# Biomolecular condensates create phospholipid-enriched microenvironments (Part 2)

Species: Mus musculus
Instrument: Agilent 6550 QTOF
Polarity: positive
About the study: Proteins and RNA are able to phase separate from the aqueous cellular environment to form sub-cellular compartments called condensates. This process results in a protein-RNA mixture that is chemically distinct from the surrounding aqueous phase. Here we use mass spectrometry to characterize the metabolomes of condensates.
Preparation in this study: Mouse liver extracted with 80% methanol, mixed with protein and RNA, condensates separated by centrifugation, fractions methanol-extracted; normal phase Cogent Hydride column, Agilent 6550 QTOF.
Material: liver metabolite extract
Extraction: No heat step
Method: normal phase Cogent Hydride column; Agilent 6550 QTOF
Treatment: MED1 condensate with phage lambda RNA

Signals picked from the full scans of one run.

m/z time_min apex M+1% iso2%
136.1 8.32 3.5e4 - -
144.1 8.49 2.7e4 - -
546.3 8.60 2.8e4 - -
360.2 8.60 2.4e4 - -
145.1 8.60 2.3e4 - -
374.3 8.62 2.6e4 - -
402.3 8.62 2.4e4 - -
388.3 8.62 2.4e4 - -
416.3 8.62 2.3e4 - -
382.1 8.62 2.3e4 - -
399.4 8.64 2.3e4 - -
190.1 8.67 3.3e4 - -
391.3 8.80 2.0e4 - -
430.3 8.80 1.9e4 - -
382.1 8.82 3.3e4 - -
546.3 8.82 3.0e4 - -
374.3 8.82 2.6e4 - -
388.3 8.82 2.5e4 - -
416.3 8.82 2.3e4 - -
145.1 8.82 1.9e4 - -
173.1 8.84 2.6e4 - -
360.2 8.84 2.5e4 - -
390.2 8.84 2.4e4 - -
402.3 8.84 2.3e4 - -
444.3 8.84 2.2e4 - -
830.6 8.85 3.0e4 - -
297.1 8.87 2.1e4 - -
888.6 8.90 2.8e4 - -
858.5 8.97 2.7e4 - -
812.6 8.97 2.3e4 - -
255.2 8.97 1.9e4 - -
174.1 8.98 2.8e4 - -
852.2 9.02 2.6e4 - -
356.1 9.02 2.4e4 - -
173.1 9.10 2.3e4 - -
146.0 9.10 2.3e4 - -
172.1 9.12 2.4e4 - -
241.2 9.13 2.4e4 - -
324.1 9.15 2.4e4 - -
308.1 9.16 2.0e4 - -
732.6 9.18 3.5e4 - -
241.2 9.18 2.2e4 - -
332.1 9.20 2.7e4 - -
440.1 9.20 2.3e4 - -
255.2 9.20 2.2e4 - -
269.2 9.20 2.1e4 - -
734.6 9.21 2.2e4 - -
272.1 9.23 2.8e4 - -
346.1 9.23 2.3e4 - -
402.3 9.25 2.3e4 - -
285.2 9.25 2.0e4 - -
404.3 9.27 2.0e4 - -
255.2 9.27 1.8e4 - -
316.2 9.27 1.7e4 - -
360.2 9.28 3.5e4 - -
391.3 9.28 3.2e4 - -
388.3 9.28 3.0e4 - -
376.2 9.28 3.0e4 - -
374.3 9.28 2.9e4 - -
402.3 9.28 2.7e4 - -
430.4 9.28 2.7e4 - -
196.1 9.28 2.6e4 - -
386.3 9.28 2.2e4 - -
344.2 9.28 2.1e4 - -
414.3 9.28 2.0e4 - -
444.3 9.28 2.0e4 - -
374.3 9.28 1.9e4 - -
332.2 9.28 1.9e4 - -
400.3 9.28 1.8e4 - -
372.3 9.28 1.7e4 - -
414.4 9.28 1.7e4 - -
418.3 9.28 1.6e4 - -
472.4 9.28 1.5e4 - -
428.3 9.28 1.4e4 - -
446.3 9.28 1.3e4 - -
344.3 9.28 1.3e4 - -
330.3 9.28 1.3e4 - -
442.4 9.28 1.3e4 - -
346.2 9.30 3.3e4 - -
532.3 9.30 3.3e4 - -
754.4 9.30 3.1e4 49 -
402.3 9.30 2.6e4 - -
416.3 9.30 2.5e4 - -
388.3 9.30 2.4e4 - -
416.3 9.30 2.3e4 - -
444.4 9.30 2.3e4 - -
358.3 9.30 2.1e4 - -
372.3 9.30 2.1e4 - -
386.3 9.30 2.0e4 - -
330.2 9.30 2.0e4 - -
418.3 9.30 1.8e4 - -
432.3 9.30 1.8e4 - -
458.3 9.30 1.7e4 - -
446.3 9.30 1.7e4 - -
404.3 9.30 1.6e4 - -
460.3 9.30 1.3e4 - -
430.3 9.31 2.4e4 - -
647.1 9.31 2.3e4 - -
390.2 9.31 2.1e4 - -
145.1 9.31 1.9e4 - -
